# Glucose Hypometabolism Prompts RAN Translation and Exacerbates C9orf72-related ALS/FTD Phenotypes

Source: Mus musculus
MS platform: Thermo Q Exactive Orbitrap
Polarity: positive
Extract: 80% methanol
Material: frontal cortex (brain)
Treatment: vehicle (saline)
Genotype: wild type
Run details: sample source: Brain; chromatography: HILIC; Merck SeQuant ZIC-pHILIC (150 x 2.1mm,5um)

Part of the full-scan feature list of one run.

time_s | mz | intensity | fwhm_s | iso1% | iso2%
664 | 132.071 | 6.6e4 | 7 | - | -
664 | 172.132 | 5.9e4 | 11 | - | -
664 | 87.063 | 4.7e4 | 10 | - | -
664 | 104.074 | 4.6e4 | 11 | - | -
664 | 119.060 | 2.6e4 | 11 | - | -
664 | 140.070 | 2.4e4 | 12 | - | -
666 | 245.058 | 1.3e5 | 12 | - | -
666 | 366.143 | 1.2e5 | 11 | - | -
666 | 677.133 | 1.0e5 | 8 | - | -
666 | 922.253 | 6.3e4 | 7 | - | -
666 | 150.055 | 5.3e4 | 14 | - | -
666 | 165.113 | 5.2e4 | 10 | - | -
666 | 798.237 | 5.0e4 | 7 | - | -
666 | 150.112 | 4.9e4 | 11 | - | -
666 | 160.096 | 4.8e4 | 11 | - | -
666 | 639.153 | 4.6e4 | 12 | - | -
666 | 257.149 | 2.6e4 | 10 | - | -
666 | 311.122 | 2.4e4 | 7 | - | -
667 | 77.021 | 2.3e5 | 13 | - | -
667 | 241.226 | 1.2e5 | 52 | - | -
667 | 142.032 | 9.1e4 | 6 | - | -
667 | 158.117 | 8.1e4 | 16 | - | -
667 | 156.138 | 6.1e4 | 19 | - | -
667 | 109.076 | 4.8e4 | 10 | - | -
667 | 207.159 | 4.4e4 | 8 | - | -
667 | 172.071 | 2.7e4 | 7 | - | -
668 | 162.021 | 2.2e5 | 13 | - | -
668 | 291.064 | 1.5e5 | 13 | - | -
668 | 76.021 | 1.3e5 | 10 | - | -
668 | 386.067 | 8.0e4 | 10 | - | -
668 | 186.184 | 7.5e4 | 10 | - | -
668 | 173.091 | 7.3e4 | 20 | - | -
668 | 206.151 | 6.8e4 | 14 | - | -
668 | 536.163 | 6.2e4 | 20 | - | -
668 | 76.020 | 4.9e4 | 12 | - | -
668 | 302.134 | 4.9e4 | 5 | - | -
668 | 210.111 | 4.6e4 | 8 | - | -
668 | 113.107 | 2.6e4 | 8 | - | -
669 | 405.197 | 7.2e4 | 7 | - | -
669 | 326.106 | 7.2e4 | 7 | - | -
669 | 120.102 | 6.6e4 | 8 | - | -
669 | 194.102 | 4.7e4 | 11 | - | -
669 | 120.055 | 4.3e4 | 16 | - | -
669 | 126.066 | 4.3e4 | 14 | - | -
669 | 514.141 | 3.9e4 | 10 | - | -
669 | 125.107 | 2.7e4 | 7 | - | -
670 | 194.117 | 2.1e5 | 431 | - | -
670 | 190.107 | 1.5e5 | 83 | - | -
670 | 175.071 | 1.2e5 | 7 | - | -
670 | 313.113 | 9.4e4 | 7 | - | -
670 | 247.128 | 8.6e4 | 7 | - | -
670 | 97.076 | 5.4e4 | 10 | - | -
670 | 124.112 | 5.3e4 | 20 | - | -
670 | 123.091 | 5.3e4 | 20 | - | -
670 | 133.105 | 4.9e4 | 8 | - | -
670 | 428.178 | 2.7e4 | 7 | - | -
672 | 638.157 | 1.4e5 | 12 | - | -
672 | 384.149 | 1.0e5 | 10 | - | -
672 | 659.135 | 9.9e4 | 8 | - | -
672 | 290.170 | 8.9e4 | 6 | - | -
672 | 335.062 | 6.2e4 | 11 | - | -
672 | 128.081 | 5.4e4 | 7 | - | -
673 | 332.067 | 2.6e5 | 14 | - | -
673 | 352.053 | 1.6e5 | 20 | - | -
673 | 219.133 | 8.3e4 | 9 | - | -
673 | 435.126 | 7.5e4 | 9 | - | -
673 | 248.169 | 7.3e4 | 13 | - | -
673 | 541.158 | 3.0e4 | 8 | - | -
674 | 148.046 | 4.0e5 | 11 | - | -
674 | 359.147 | 3.3e5 | 20 | - | -
674 | 103.058 | 2.9e5 | 6 | - | -
674 | 279.154 | 2.7e5 | 20 | - | -
674 | 128.143 | 2.4e5 | 645 | - | -
674 | 282.117 | 2.2e5 | 11 | - | -
674 | 249.107 | 1.5e5 | 11 | - | -
674 | 85.028 | 1.2e5 | 13 | - | -
674 | 298.955 | 1.0e5 | 9 | - | -
675 | 125.071 | 3.9e5 | 56 | - | -
675 | 226.037 | 1.8e5 | 14 | - | -
675 | 333.059 | 1.4e5 | 8 | - | -
675 | 166.086 | 1.1e5 | 17 | - | -
675 | 80.049 | 1.0e5 | 9 | - | -
675 | 142.086 | 7.4e4 | 25 | - | -
675 | 110.060 | 4.9e4 | 10 | - | -
675 | 293.083 | 4.4e4 | 12 | - | -
676 | 159.112 | 1.3e5 | 395 | - | -
676 | 345.104 | 1.3e5 | 9 | - | -
676 | 213.093 | 9.4e4 | 11 | - | -
676 | 268.060 | 3.9e4 | 13 | - | -
677 | 172.060 | 3.6e5 | 13 | - | -
677 | 192.023 | 3.0e5 | 13 | - | -
677 | 194.084 | 2.9e5 | 45 | - | -
677 | 131.047 | 2.3e5 | 12 | - | -
677 | 247.093 | 1.9e5 | 27 | - | -
677 | 394.148 | 1.4e5 | 6 | - | -
679 | 170.042 | 3.4e5 | 11 | - | -
679 | 317.082 | 1.0e5 | 6 | - | -
679 | 75.031 | 7.0e4 | 7 | - | -
680 | 177.039 | 9.7e4 | 5 | - | -
680 | 84.042 | 7.0e4 | 6 | - | -
680 | 103.062 | 4.3e4 | 11 | - | -
680 | 479.130 | 3.9e4 | 13 | - | -
680 | 317.094 | 2.9e4 | 7 | - | -
681 | 451.166 | 3.4e5 | 11 | 19 | -
681 | 148.091 | 1.3e5 | 12 | - | -
681 | 159.157 | 1.1e5 | 63 | - | -
681 | 232.081 | 8.8e4 | 12 | - | -
681 | 652.227 | 7.7e4 | 15 | - | -
681 | 130.039 | 6.7e4 | 14 | - | -
682 | 204.086 | 3.4e5 | 9 | - | -
682 | 511.095 | 3.2e5 | 8 | 14 | -
682 | 347.228 | 1.5e5 | 11 | - | -
682 | 383.038 | 1.4e5 | 5 | - | -
682 | 345.083 | 1.3e5 | 12 | - | -
682 | 482.142 | 1.0e5 | 13 | - | -
682 | 219.995 | 1.0e5 | 12 | - | -
682 | 136.075 | 8.7e4 | 384 | - | -
682 | 306.129 | 8.6e4 | 12 | - | -
682 | 291.154 | 7.3e4 | 8 | - | -
682 | 137.107 | 5.8e4 | 6 | - | -
682 | 248.169 | 5.6e4 | 221 | - | -
682 | 112.039 | 5.4e4 | 19 | - | -
682 | 226.068 | 4.9e4 | 9 | - | -
683 | 326.095 | 3.3e5 | 9 | 17 | -
683 | 185.091 | 1.7e5 | 9 | - | -
683 | 185.164 | 1.7e5 | 400 | - | -
683 | 251.069 | 1.1e5 | 21 | - | -
683 | 342.069 | 1.0e5 | 11 | - | -
683 | 184.058 | 8.4e4 | 4 | - | -
683 | 274.068 | 5.3e4 | 8 | - | -
683 | 297.107 | 2.7e4 | 8 | - | -
685 | 206.048 | 1.1e5 | 11 | - | -
685 | 163.072 | 5.5e4 | 5 | - | -
685 | 233.112 | 5.3e4 | 12 | - | -
685 | 135.055 | 5.2e4 | 13 | - | -
685 | 263.054 | 5.0e4 | 20 | - | -
686 | 318.201 | 2.2e5 | 9 | - | -
686 | 232.139 | 1.2e5 | 13 | - | -
686 | 178.008 | 1.1e5 | 8 | - | -
686 | 527.156 | 1.1e5 | 14 | - | -
686 | 522.201 | 1.1e5 | 15 | - | -
686 | 145.068 | 1.1e5 | 9 | - | -
686 | 98.060 | 7.9e4 | 8 | - | -
686 | 459.184 | 6.6e4 | 8 | - | -
686 | 790.101 | 6.5e4 | 8 | - | -
686 | 360.150 | 4.5e4 | 9 | - | -
686 | 559.093 | 3.7e4 | 5 | - | -
687 | 323.100 | 1.5e5 | 25 | - | -
687 | 177.032 | 1.2e5 | 19 | - | -
687 | 198.168 | 6.6e4 | 34 | - | -
687 | 213.123 | 6.5e4 | 270 | - | -
687 | 153.065 | 4.8e4 | 6 | - | -
687 | 167.048 | 4.3e4 | 53 | - | -
687 | 400.145 | 2.4e4 | 9 | - | -
688 | 273.118 | 2.5e5 | 11 | - | -
688 | 111.055 | 2.0e5 | 377 | - | -
688 | 124.058 | 1.2e5 | 373 | - | -
688 | 281.097 | 1.0e5 | 9 | - | -
688 | 460.192 | 8.6e4 | 9 | - | -
688 | 431.071 | 7.5e4 | 9 | - | -
688 | 291.063 | 5.8e4 | 8 | - | -
688 | 97.076 | 5.6e4 | 370 | - | -
688 | 134.081 | 4.6e4 | 12 | - | -
688 | 157.097 | 4.2e4 | 6 | - | -
688 | 465.163 | 4.0e4 | 11 | - | -
689 | 308.109 | 1.5e5 | 17 | - | -
689 | 276.131 | 1.3e5 | 8 | - | -
689 | 314.074 | 1.3e5 | 8 | - | -
689 | 218.113 | 1.0e5 | 13 | - | -
689 | 115.050 | 9.8e4 | 9 | - | -
689 | 345.139 | 9.0e4 | 11 | - | -
689 | 440.131 | 7.7e4 | 7 | - | -
689 | 139.050 | 7.2e4 | 14 | - | -
689 | 387.069 | 7.1e4 | 6 | - | -
689 | 281.029 | 5.3e4 | 12 | - | -
689 | 108.068 | 2.4e4 | 8 | - | -
689 | 147.113 | 2.3e4 | 9 | - | -
690 | 306.074 | 3.0e5 | 27 | - | -
690 | 135.041 | 2.3e5 | 8 | - | -
690 | 288.118 | 1.5e5 | 13 | - | -
690 | 156.963 | 1.3e5 | 8 | - | -
690 | 167.081 | 6.6e4 | 369 | - | -
690 | 245.058 | 6.5e4 | 8 | - | -
690 | 184.061 | 6.2e4 | 11 | - | -
690 | 176.102 | 5.8e4 | 17 | - | -
690 | 201.086 | 5.7e4 | 8 | - | -
690 | 268.955 | 5.5e4 | 6 | - | -
690 | 306.940 | 5.3e4 | 5 | - | -
690 | 84.042 | 3.1e4 | 14 | - | -
690 | 279.118 | 2.8e4 | 9 | - | -
692 | 277.115 | 2.1e5 | 8 | - | -
692 | 84.064 | 1.3e5 | 89 | - | -
692 | 119.089 | 1.1e5 | 15 | - | -
692 | 267.081 | 1.0e5 | 6 | - | -
692 | 112.999 | 1.0e5 | 8 | - | -
692 | 163.053 | 9.9e4 | 67 | - | -
692 | 247.047 | 8.7e4 | 6 | - | -
692 | 194.102 | 8.3e4 | 21 | - | -
692 | 158.081 | 7.7e4 | 20 | - | -
692 | 190.976 | 7.4e4 | 8 | - | -
692 | 323.030 | 7.3e4 | 6 | - | -
692 | 502.156 | 7.1e4 | 5 | - | -
692 | 156.026 | 6.7e4 | 8 | - | -
692 | 426.046 | 4.7e4 | 17 | - | -
692 | 122.060 | 4.6e4 | 370 | - | -
692 | 213.087 | 3.3e4 | 6 | - | -
693 | 134.040 | 3.2e5 | 8 | - | -
693 | 285.118 | 3.1e5 | 13 | 15 | -
693 | 275.134 | 1.8e5 | 11 | - | -
693 | 134.051 | 1.5e5 | 11 | - | -
693 | 184.066 | 1.4e5 | 11 | - | -
693 | 259.091 | 1.3e5 | 9 | - | -
693 | 444.236 | 1.3e5 | 16 | - | -
693 | 184.081 | 1.3e5 | 8 | - | -
693 | 391.100 | 1.1e5 | 11 | - | -
693 | 151.086 | 9.8e4 | 22 | - | -
693 | 173.128 | 7.0e4 | 8 | - | -
693 | 176.091 | 6.3e4 | 31 | - | -
693 | 304.174 | 6.1e4 | 198 | - | -
693 | 134.035 | 5.5e4 | 6 | - | -
693 | 264.046 | 5.4e4 | 15 | - | -
693 | 149.080 | 5.1e4 | 52 | - | -
694 | 242.063 | 1.9e5 | 9 | - | -
694 | 198.097 | 1.4e5 | 13 | - | -
694 | 408.089 | 1.2e5 | 8 | - | -
694 | 297.033 | 1.0e5 | 6 | - | -
694 | 179.063 | 6.0e4 | 365 | - | -
694 | 124.075 | 5.4e4 | 364 | - | -
695 | 244.078 | 2.6e5 | 10 | - | -
695 | 255.058 | 1.6e5 | 8 | - | -
695 | 184.081 | 1.1e5 | 8 | - | -
695 | 383.115 | 5.8e4 | 5 | - | -
695 | 124.999 | 4.7e4 | 13 | - | -
695 | 147.082 | 4.5e4 | 8 | - | -
696 | 148.079 | 3.6e5 | 45 | - | -
696 | 280.102 | 3.5e5 | 40 | 11 | -
696 | 203.052 | 3.0e5 | 10 | - | -
696 | 276.154 | 2.5e5 | 11 | - | -
696 | 241.030 | 2.4e5 | 12 | - | -
696 | 233.076 | 2.1e5 | 10 | - | -
696 | 416.070 | 1.7e5 | 8 | - | -
696 | 249.107 | 1.2e5 | 10 | - | -
696 | 146.081 | 8.8e4 | 370 | - | -
696 | 262.139 | 7.0e4 | 13 | - | -
696 | 112.112 | 6.7e4 | 8 | - | -
696 | 178.071 | 5.9e4 | 6 | - | -
696 | 142.049 | 5.7e4 | 12 | - | -
696 | 138.091 | 5.6e4 | 360 | - | -
696 | 442.184 | 4.1e4 | 14 | - | -
696 | 309.068 | 4.1e4 | 6 | - | -
696 | 191.163 | 3.6e4 | 22 | - | -
698 | 343.011 | 1.6e5 | 13 | - | -
698 | 289.078 | 1.3e5 | 10 | - | -
698 | 446.045 | 1.1e5 | 12 | - | -
698 | 449.109 | 1.1e5 | 16 | - | -
698 | 247.139 | 1.1e5 | 10 | - | -
698 | 188.055 | 9.5e4 | 6 | - | -
698 | 262.092 | 8.5e4 | 25 | - | -
698 | 328.124 | 7.4e4 | 18 | - | -
698 | 258.144 | 5.8e4 | 6 | - | -
698 | 120.080 | 5.7e4 | 84 | - | -
698 | 337.123 | 5.7e4 | 7 | - | -
698 | 557.088 | 5.0e4 | 5 | - | -
698 | 261.193 | 4.2e4 | 16 | - | -
699 | 292.102 | 3.5e5 | 21 | - | -
699 | 250.050 | 2.8e5 | 11 | - | -
699 | 142.020 | 2.5e5 | 6 | - | -
699 | 228.026 | 2.1e5 | 8 | - | -
699 | 142.018 | 9.6e4 | 10 | - | -
699 | 127.061 | 6.6e4 | 72 | - | -
699 | 173.091 | 6.3e4 | 58 | - | -
699 | 186.033 | 6.0e4 | 5 | - | -
699 | 285.068 | 5.6e4 | 8 | - | -
699 | 587.063 | 5.6e4 | 8 | - | -
699 | 137.065 | 5.4e4 | 285 | - | -
699 | 89.071 | 5.4e4 | 17 | - | -
699 | 607.037 | 5.2e4 | 6 | - | -
699 | 249.144 | 5.0e4 | 12 | - | -
699 | 124.112 | 4.8e4 | 11 | - | -
699 | 390.081 | 4.0e4 | 6 | - | -
699 | 175.119 | 3.8e4 | 6 | - | -
700 | 565.082 | 3.3e5 | 8 | - | -
700 | 305.026 | 2.6e5 | 16 | - | -
700 | 325.091 | 1.7e5 | 10 | - | -
700 | 143.023 | 1.6e5 | 11 | - | -
700 | 706.101 | 1.5e5 | 7 | - | -
700 | 172.152 | 9.8e4 | 366 | - | -
700 | 508.170 | 9.7e4 | 17 | - | -
700 | 466.019 | 8.6e4 | 11 | - | -
700 | 847.119 | 8.4e4 | 6 | - | -
700 | 179.982 | 7.3e4 | 28 | - | -
700 | 169.079 | 6.2e4 | 371 | - | -
700 | 520.180 | 5.3e4 | 24 | - | -
700 | 395.160 | 4.8e4 | 17 | - | -
700 | 377.176 | 4.6e4 | 7 | - | -
700 | 590.127 | 4.1e4 | 10 | - | -
700 | 187.107 | 3.8e4 | 49 | - | -
700 | 195.087 | 3.1e4 | 28 | - | -
700 | 257.089 | 2.7e4 | 7 | - | -
700 | 134.071 | 2.6e4 | 8 | - | -
700 | 172.097 | 2.1e4 | 8 | - | -
701 | 559.156 | 2.5e5 | 12 | 22 | -
701 | 290.145 | 1.2e5 | 10 | - | -
701 | 335.134 | 8.6e4 | 27 | - | -
701 | 206.077 | 7.7e4 | 59 | - | -
701 | 331.089 | 7.5e4 | 8 | - | -
701 | 327.007 | 6.1e4 | 24 | - | -
701 | 263.086 | 5.9e4 | 8 | - | -
701 | 126.102 | 4.6e4 | 30 | - | -
701 | 120.966 | 4.3e4 | 25 | - | -
701 | 132.071 | 4.1e4 | 18 | - | -
701 | 115.063 | 4.0e4 | 51 | - | -
701 | 728.081 | 3.8e4 | 5 | - | -
701 | 423.181 | 3.5e4 | 7 | - | -
701 | 230.230 | 3.2e4 | 18 | - | -
701 | 133.076 | 3.1e4 | 65 | - | -
701 | 457.201 | 2.2e4 | 7 | - | -
702 | 380.122 | 2.3e5 | 12 | - | -
702 | 183.052 | 1.7e5 | 12 | - | -
702 | 128.081 | 4.9e4 | 43 | - | -
702 | 319.124 | 3.8e4 | 9 | - | -
702 | 163.139 | 3.3e4 | 10 | - | -
702 | 431.090 | 2.9e4 | 6 | - | -
704 | 268.102 | 3.8e5 | 28 | - | -
704 | 562.093 | 9.0e4 | 10 | - | -
704 | 185.990 | 3.7e4 | 17 | - | -
704 | 795.099 | 3.7e4 | 5 | - | -
704 | 111.091 | 2.5e4 | 7 | - | -
705 | 315.157 | 7.4e4 | 13 | - | -
705 | 212.105 | 7.1e4 | 7 | - | -
705 | 443.081 | 6.7e4 | 13 | - | -
705 | 278.080 | 5.8e4 | 10 | - | -
705 | 270.147 | 4.7e4 | 11 | - | -
705 | 174.076 | 4.7e4 | 43 | - | -
705 | 312.117 | 4.3e4 | 19 | - | -
705 | 132.082 | 3.7e4 | 11 | - | -
705 | 132.072 | 3.0e4 | 7 | - | -
705 | 147.055 | 2.7e4 | 12 | - | -
705 | 251.184 | 2.7e4 | 7 | - | -
705 | 509.172 | 2.6e4 | 12 | - | -
706 | 302.063 | 2.9e5 | 15 | 9 | -
706 | 513.063 | 2.1e5 | 10 | - | -
706 | 260.052 | 1.7e5 | 10 | - | -
706 | 274.068 | 1.6e5 | 12 | - | -
706 | 654.082 | 7.2e4 | 9 | - | -
706 | 293.105 | 4.9e4 | 17 | - | -
706 | 170.081 | 4.5e4 | 356 | - | -
706 | 233.914 | 3.6e4 | 13 | - | -
706 | 145.133 | 3.4e4 | 7 | - | -
706 | 153.077 | 3.2e4 | 18 | - | -
706 | 596.076 | 3.2e4 | 7 | - | -
706 | 235.912 | 3.1e4 | 11 | - | -
706 | 130.122 | 3.0e4 | 15 | - | -
707 | 314.039 | 2.7e5 | 11 | - | -
707 | 372.044 | 2.5e5 | 11 | - | -
707 | 252.072 | 2.3e5 | 10 | - | -
707 | 284.053 | 1.3e5 | 12 | - | -
707 | 471.146 | 7.5e4 | 21 | - | -
707 | 150.076 | 5.9e4 | 10 | - | -
707 | 157.133 | 5.6e4 | 17 | - | -
707 | 133.049 | 4.1e4 | 11 | - | -
707 | 163.125 | 3.7e4 | 21 | - | -
707 | 130.061 | 3.6e4 | 61 | - | -
707 | 477.040 | 3.2e4 | 7 | - | -
707 | 96.063 | 2.9e4 | 11 | - | -
707 | 184.096 | 2.8e4 | 9 | - | -
707 | 204.122 | 2.8e4 | 25 | - | -
707 | 179.127 | 2.2e4 | 13 | - | -
709 | 248.052 | 2.4e5 | 10 | - | -
709 | 116.010 | 2.2e5 | 11 | - | -
709 | 98.984 | 1.9e5 | 12 | - | -
709 | 214.047 | 1.1e5 | 10 | - | -
709 | 115.039 | 7.8e4 | 12 | - | -
709 | 535.045 | 5.7e4 | 10 | - | -
709 | 230.102 | 5.0e4 | 15 | - | -
709 | 97.039 | 4.0e4 | 384 | - | -
709 | 227.060 | 3.6e4 | 45 | - | -
709 | 269.106 | 3.6e4 | 22 | - | -
709 | 138.066 | 2.9e4 | 357 | - | -
710 | 202.070 | 2.1e5 | 11 | - | -
710 | 190.047 | 1.5e5 | 10 | - | -
710 | 261.119 | 9.9e4 | 28 | - | -
710 | 336.021 | 7.3e4 | 12 | - | -
710 | 455.058 | 6.5e4 | 10 | - | -
710 | 364.062 | 3.3e4 | 9 | - | -
710 | 154.049 | 2.3e4 | 9 | - | -
711 | 238.091 | 2.1e5 | 22 | - | -
711 | 147.071 | 3.8e4 | 32 | - | -
712 | 394.026 | 1.3e5 | 12 | - | -
712 | 537.008 | 3.4e4 | 11 | - | -
712 | 230.139 | 2.9e4 | 13 | - | -
713 | 253.007 | 2.3e5 | 15 | - | -
713 | 132.065 | 6.4e4 | 363 | - | -
713 | 234.096 | 5.3e4 | 27 | - | -
713 | 279.118 | 3.9e4 | 33 | - | -
713 | 147.082 | 3.7e4 | 29 | - | -
713 | 177.087 | 3.7e4 | 21 | - | -
713 | 134.027 | 2.5e4 | 7 | - | -
715 | 242.076 | 3.8e5 | 10 | 9 | -
715 | 195.002 | 2.1e5 | 11 | - | -
